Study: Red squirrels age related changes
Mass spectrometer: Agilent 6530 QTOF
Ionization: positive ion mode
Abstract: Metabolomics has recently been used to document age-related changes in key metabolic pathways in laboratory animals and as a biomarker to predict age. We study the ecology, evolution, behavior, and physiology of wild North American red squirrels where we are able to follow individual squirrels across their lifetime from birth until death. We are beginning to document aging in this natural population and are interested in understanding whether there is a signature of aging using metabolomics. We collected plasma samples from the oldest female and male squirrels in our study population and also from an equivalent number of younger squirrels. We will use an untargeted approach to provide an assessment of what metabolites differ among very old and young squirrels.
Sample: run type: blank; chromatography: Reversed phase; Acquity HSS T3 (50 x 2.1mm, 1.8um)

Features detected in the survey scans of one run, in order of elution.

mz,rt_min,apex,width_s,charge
337.290,23.17,6.5e3,3,-
562.436,23.17,5.2e3,4,-
756.553,23.18,1.9e4,3,-
538.424,23.19,2.0e4,3,1
401.341,23.19,5.2e3,3,-
463.373,23.19,4.4e3,12,-
650.430,23.19,3.2e3,9,-
299.258,23.20,2.2e4,6,1
653.428,23.20,2.1e4,7,1
644.426,23.20,6.1e3,5,-
778.537,23.20,3.7e3,6,-
465.375,23.20,3.5e3,4,-
635.459,23.21,2.0e4,8,1
317.248,23.21,1.9e4,4,-
646.428,23.21,1.9e4,7,1
187.622,23.21,1.2e4,3,2
503.407,23.21,8.1e3,6,-
318.243,23.21,7.7e3,3,-
245.227,23.21,7.4e3,4,-
340.214,23.21,7.2e3,3,-
367.337,23.21,4.6e3,5,-
858.580,23.21,4.6e3,14,-
225.185,23.21,4.6e3,3,-
657.434,23.21,4.4e3,9,1
461.365,23.21,3.8e3,6,-
313.279,23.21,3.4e3,3,-
185.150,23.21,3.1e3,6,-
504.417,23.22,3.4e3,5,-
453.337,23.22,2.1e4,7,1
810.530,23.22,1.5e4,5,1
525.394,23.22,1.4e4,9,1
668.416,23.22,3.1e3,8,-
575.469,23.23,2.2e4,8,-
641.473,23.23,1.9e4,4,1
633.448,23.23,7.8e3,4,-
639.457,23.23,7.5e3,4,1
557.454,23.23,7.3e3,7,1
880.574,23.23,6.9e3,3,-
862.560,23.23,6.2e3,4,1
614.442,23.23,5.9e3,5,-
309.243,23.23,5.6e3,3,-
645.456,23.23,4.9e3,2,-
860.556,23.23,4.6e3,4,-
637.460,23.23,4.1e3,8,-
439.282,23.23,3.9e3,3,-
878.556,23.23,3.6e3,6,-
882.590,23.23,3.4e3,8,-
893.705,23.23,3.1e3,5,1
445.250,23.23,3.1e3,2,-
836.542,23.24,2.1e4,3,1
407.253,23.24,2.0e4,3,1
364.253,23.24,2.0e4,4,1
435.381,23.24,1.9e4,3,1
382.227,23.24,1.7e4,4,1
601.485,23.24,1.6e4,17,1
564.439,23.24,1.3e4,4,1
586.423,23.24,1.3e4,2,-
840.574,23.24,1.3e4,4,1
607.496,23.24,1.3e4,3,1
790.560,23.24,9.8e3,3,1
587.429,23.24,7.8e3,5,1
467.206,23.24,6.3e3,4,1
421.252,23.24,5.4e3,4,-
444.257,23.24,5.3e3,3,-
687.551,23.24,5.1e3,10,-
369.232,23.24,4.8e3,3,-
427.259,23.24,4.7e3,4,-
629.472,23.24,4.4e3,5,-
909.751,23.24,3.9e3,14,1
852.546,23.24,3.8e3,3,-
865.580,23.24,3.4e3,4,-
808.564,23.24,3.2e3,3,1
571.435,23.25,1.2e4,7,1
182.631,23.25,6.8e3,3,-
848.568,23.25,3.7e3,6,-
549.446,23.26,3.9e3,4,1
447.376,23.26,3.4e3,10,-
421.330,23.27,1.1e4,4,-
406.758,23.27,1.9e4,4,1
478.334,23.27,3.0e3,3,-
345.279,23.28,2.1e4,3,-
524.380,23.28,4.0e3,3,-
192.118,23.28,3.7e3,2,-
520.407,23.28,3.3e3,3,-
804.556,23.29,8.0e3,8,1
605.239,23.30,2.1e4,5,1
667.275,23.30,1.9e4,4,1
299.139,23.30,1.3e4,4,1
321.122,23.30,4.5e3,4,-
285.124,23.30,4.1e3,4,-
675.678,23.30,4.0e3,2,-
643.236,23.30,3.8e3,3,-
494.231,23.30,3.3e3,5,-
641.214,23.31,9.3e3,5,1
581.242,23.31,9.1e3,4,1
867.375,23.31,8.9e3,3,1
583.759,23.31,6.5e3,3,-
631.276,23.31,4.2e3,4,-
315.135,23.31,3.6e3,4,-
659.273,23.31,3.4e3,5,-
